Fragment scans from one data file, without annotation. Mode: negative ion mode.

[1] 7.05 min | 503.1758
{59.0138, 67}
{71.0139, 59}
{89.0244, 100}
{97.0296, 11}
{99.0089, 15}
{101.0245, 14}
{125.0245, 45}
{148.0514, 17}
{148.0529, 45}
{148.0543, 25}
{163.0744, 11}
{163.0761, 35}
{163.0778, 22}
{233.0633, 12}
{233.0647, 25}
{233.0661, 38}
{233.0675, 36}
{233.0690, 23}
{233.0704, 10}
{293.0862, 16}
{293.0882, 19}
{293.0902, 14}

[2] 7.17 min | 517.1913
{59.0138, 10}
{71.0140, 8}
{73.0294, 5}
{85.0294, 4}
{89.0245, 4}
{101.0245, 9}
{113.0244, 6}
{116.9287, 5}
{143.0347, 4}
{148.0514, 23}
{148.0529, 62}
{148.0543, 34}
{149.0564, 4}
{161.0452, 5}
{163.0744, 32}
{163.0761, 100}
{163.0778, 63}
{164.0798, 6}
{205.0720, 4}
{471.1834, 6}
{471.1876, 7}
{471.1917, 5}

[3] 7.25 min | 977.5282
{113.0243, 39}
{119.0350, 15}
{125.0244, 16}
{129.0196, 8}
{131.0351, 100}
{143.0351, 10}
{149.0459, 44}
{161.0458, 21}
{179.0556, 7}
{191.0559, 97}
{475.3778, 26}
{637.4321, 60}
{638.4371, 12}
{799.4825, 20}
{931.5240, 60}
{932.5261, 14}

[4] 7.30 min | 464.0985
{274.9872, 10}
{289.0028, 48}
{307.0120, 18}
{372.0877, 100}
{373.0890, 19}
{374.1038, 36}
{375.1045, 8}
{390.0990, 69}
{391.0996, 11}
{436.1042, 6}

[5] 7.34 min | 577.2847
{71.0139, 16}
{73.0296, 6}
{85.0296, 5}
{89.0244, 11}
{99.0088, 3}
{101.0244, 15}
{113.0244, 9}
{119.0351, 2}
{131.0351, 2}
{149.0453, 3}
{161.0459, 14}
{289.0029, 3}
{372.0873, 7}
{390.0985, 3}
{399.2379, 14}
{531.2811, 100}
{532.2822, 15}

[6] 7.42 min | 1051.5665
{113.0244, 28}
{119.0351, 10}
{143.0354, 7}
{161.0459, 19}
{179.0558, 6}
{475.3781, 22}
{637.4324, 37}
{638.4377, 7}
{781.4751, 6}
{799.4829, 24}
{800.4878, 7}
{961.5385, 100}
{962.5412, 33}

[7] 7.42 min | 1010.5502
{113.0243, 34}
{119.0351, 14}
{161.0458, 17}
{475.3779, 10}
{476.3831, 12}
{477.3834, 9}
{637.4324, 10}
{638.4380, 17}
{639.4396, 25}
{801.4941, 20}
{802.4943, 8}
{961.5378, 8}
{962.5408, 13}
{963.5452, 100}
{964.5397, 47}
{965.5479, 8}

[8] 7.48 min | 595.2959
{71.0139, 55}
{73.0296, 19}
{85.0296, 14}
{89.0244, 55}
{97.0295, 5}
{99.0088, 17}
{101.0244, 49}
{113.0244, 23}
{115.0400, 4}
{119.0351, 8}
{125.0244, 7}
{131.0352, 11}
{143.0347, 5}
{149.0454, 20}
{161.0459, 23}
{191.0558, 7}
{233.0674, 10}
{417.2484, 49}
{418.2528, 7}
{549.2896, 100}
{550.2955, 14}

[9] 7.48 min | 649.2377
{71.0139, 54}
{73.0296, 16}
{89.0243, 100}
{99.0088, 30}
{101.0244, 51}
{113.0244, 23}
{116.9286, 38}
{119.0351, 17}
{125.0244, 11}
{131.0340, 11}
{131.0352, 20}
{149.0439, 11}
{149.0454, 32}
{149.0468, 18}
{161.0443, 11}
{161.0459, 18}
{179.0558, 28}
{179.0578, 15}
{191.0560, 16}
{221.0658, 15}
{221.0671, 17}
{221.0684, 11}

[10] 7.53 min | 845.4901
{101.0244, 26}
{113.0243, 12}
{391.2852, 63}
{392.2876, 8}
{491.3740, 78}
{492.3780, 11}
{635.4146, 14}
{653.4282, 51}
{654.4321, 12}
{799.4821, 100}
{800.4873, 26}

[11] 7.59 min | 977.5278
{113.0243, 27}
{119.0351, 9}
{125.0245, 10}
{131.0352, 54}
{149.0453, 62}
{161.0451, 9}
{191.0560, 42}
{293.0878, 8}
{475.3781, 13}
{637.4323, 33}
{638.4319, 5}
{799.4826, 15}
{931.5241, 100}
{932.5267, 26}

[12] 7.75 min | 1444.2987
{475.3780, 14}
{619.4233, 5}
{637.4323, 29}
{638.4380, 9}
{769.4714, 5}
{799.4826, 19}
{800.4875, 8}
{931.5242, 100}
{932.5262, 44}
{933.5297, 10}
